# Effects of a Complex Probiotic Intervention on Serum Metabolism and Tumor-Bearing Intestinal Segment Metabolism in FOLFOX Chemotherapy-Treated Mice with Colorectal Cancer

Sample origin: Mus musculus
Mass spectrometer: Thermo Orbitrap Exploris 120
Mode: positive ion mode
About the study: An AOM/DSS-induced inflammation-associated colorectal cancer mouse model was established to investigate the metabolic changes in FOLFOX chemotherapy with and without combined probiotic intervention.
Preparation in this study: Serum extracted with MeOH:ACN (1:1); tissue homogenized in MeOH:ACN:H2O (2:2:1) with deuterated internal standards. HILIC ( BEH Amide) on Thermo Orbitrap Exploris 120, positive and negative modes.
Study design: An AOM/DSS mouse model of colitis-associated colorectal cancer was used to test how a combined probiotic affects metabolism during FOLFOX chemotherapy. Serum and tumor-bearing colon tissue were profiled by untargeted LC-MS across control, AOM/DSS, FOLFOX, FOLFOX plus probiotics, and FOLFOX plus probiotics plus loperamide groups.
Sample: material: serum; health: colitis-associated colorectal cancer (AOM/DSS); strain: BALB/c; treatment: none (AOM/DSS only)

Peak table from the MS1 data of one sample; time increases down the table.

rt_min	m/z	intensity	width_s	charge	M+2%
1.79	218.092	2.9e5	6	-	-
1.79	92.037	2.8e5	4	-	-
1.80	342.264	1.8e6	5	1	-
1.80	494.361	1.8e6	5	1	-
1.80	536.371	1.4e6	7	1	-
1.80	247.108	1.0e6	3	-	-
1.80	454.292	8.4e5	5	-	-
1.80	630.446	8.3e5	3	-	-
1.80	118.746	4.6e5	4	-	-
1.80	817.677	4.3e5	5	-	-
1.80	120.852	3.3e5	7	-	-
1.82	661.527	1.2e6	6	1	-
1.82	1129.811	8.0e5	3	-	-
1.82	116.191	6.0e5	3	-	-
1.82	116.415	5.5e5	3	-	-
1.82	131.094	4.9e5	5	-	-
1.82	122.081	3.4e5	12	-	-
1.82	628.433	3.2e5	3	-	-
1.82	116.527	3.0e5	3	-	-
1.83	831.693	2.7e6	7	1	19
1.83	829.678	2.4e6	7	1	-
1.83	115.968	1.4e6	3	3	-
1.83	604.432	1.1e6	5	1	-
1.83	1127.798	9.0e5	3	-	-
1.83	827.662	8.8e5	12	-	-
1.83	1103.794	8.7e5	3	1	-
1.83	1003.709	7.8e5	3	-	-
1.83	647.510	7.7e5	4	-	-
1.83	1032.704	7.7e5	3	-	-
1.83	1081.653	6.7e5	5	-	-
1.83	592.434	6.2e5	4	-	-
1.83	1076.170	5.3e5	4	2	-
1.83	534.354	5.2e5	6	-	-
1.83	85.076	4.6e5	5	-	-
1.84	1029.686	2.9e6	4	1	-
1.84	1099.765	1.4e6	5	1	-
1.84	999.681	1.3e6	3	1	-
1.84	115.744	8.8e5	3	-	-
1.84	504.346	8.6e5	3	-	-
1.84	532.336	7.2e5	4	-	-
1.84	602.415	6.8e5	4	-	-
1.84	115.855	5.1e5	3	-	-
1.84	548.311	3.9e5	3	-	-
1.84	279.647	3.7e5	3	-	-
1.84	219.076	3.5e5	5	-	-
1.84	200.997	3.1e5	9	-	-
1.85	600.400	1.6e6	4	-	-
1.85	521.291	1.4e6	4	-	-
1.85	1027.664	1.4e6	3	-	-
1.85	228.098	1.2e6	4	-	-
1.85	598.387	1.1e6	5	-	-
1.85	115.631	9.8e5	4	-	-
1.85	985.662	8.7e5	3	-	-
1.85	578.392	8.4e5	3	-	-
1.85	618.307	6.8e5	3	-	-
1.85	1052.672	6.7e5	3	-	-
1.85	539.313	6.6e5	4	-	-
1.85	113.076	5.4e5	3	-	-
1.86	464.312	2.9e6	5	-	-
1.86	566.417	2.4e6	5	1	69
1.86	455.187	2.4e6	3	-	-
1.86	140.002	2.4e6	13	-	-
1.86	1038.659	2.2e6	4	-	-
1.86	110.186	2.2e6	3	-	-
1.86	112.964	2.0e6	3	-	-
1.86	745.587	1.9e6	5	1	-
1.86	1045.627	1.6e6	4	1	-
1.86	596.371	1.4e6	4	-	-
1.86	110.298	1.1e6	3	-	-
1.86	184.077	1.1e6	5	-	-
1.86	199.001	9.7e5	12	-	-
1.86	594.309	9.0e5	3	-	-
1.86	130.086	8.2e5	5	-	-
1.86	98.975	7.5e5	11	-	-
1.86	124.086	7.5e5	3	-	-
1.86	576.400	7.2e5	3	-	-
1.86	83.060	6.8e5	14	-	-
1.86	127.031	5.1e5	3	-	-
1.86	1071.657	4.1e5	3	-	-
1.86	130.159	2.7e5	4	-	-
1.87	795.428	2.5e6	3	-	-
1.87	1057.719	2.4e6	5	-	-
1.87	997.625	2.2e6	3	-	-
1.87	574.384	1.8e6	4	1	-
1.87	989.656	1.5e6	3	-	-
1.87	181.028	1.5e6	9	-	-
1.87	594.486	1.3e6	4	-	-
1.87	1051.160	1.1e6	2	2	-
1.87	165.051	9.4e5	9	-	-
1.87	1075.672	7.7e5	4	-	-
1.87	340.248	7.0e5	5	-	-
1.87	1078.689	4.5e5	7	-	-
1.88	118.186	2.4e6	3	-	-
1.88	115.520	2.1e6	5	-	-
1.88	1119.732	2.1e6	3	-	-
1.88	1061.657	2.1e6	5	1	-
1.88	1069.626	2.0e6	2	-	-
1.88	592.472	1.9e6	3	-	-
1.88	771.428	1.6e6	4	-	-
1.88	118.298	1.4e6	2	-	-
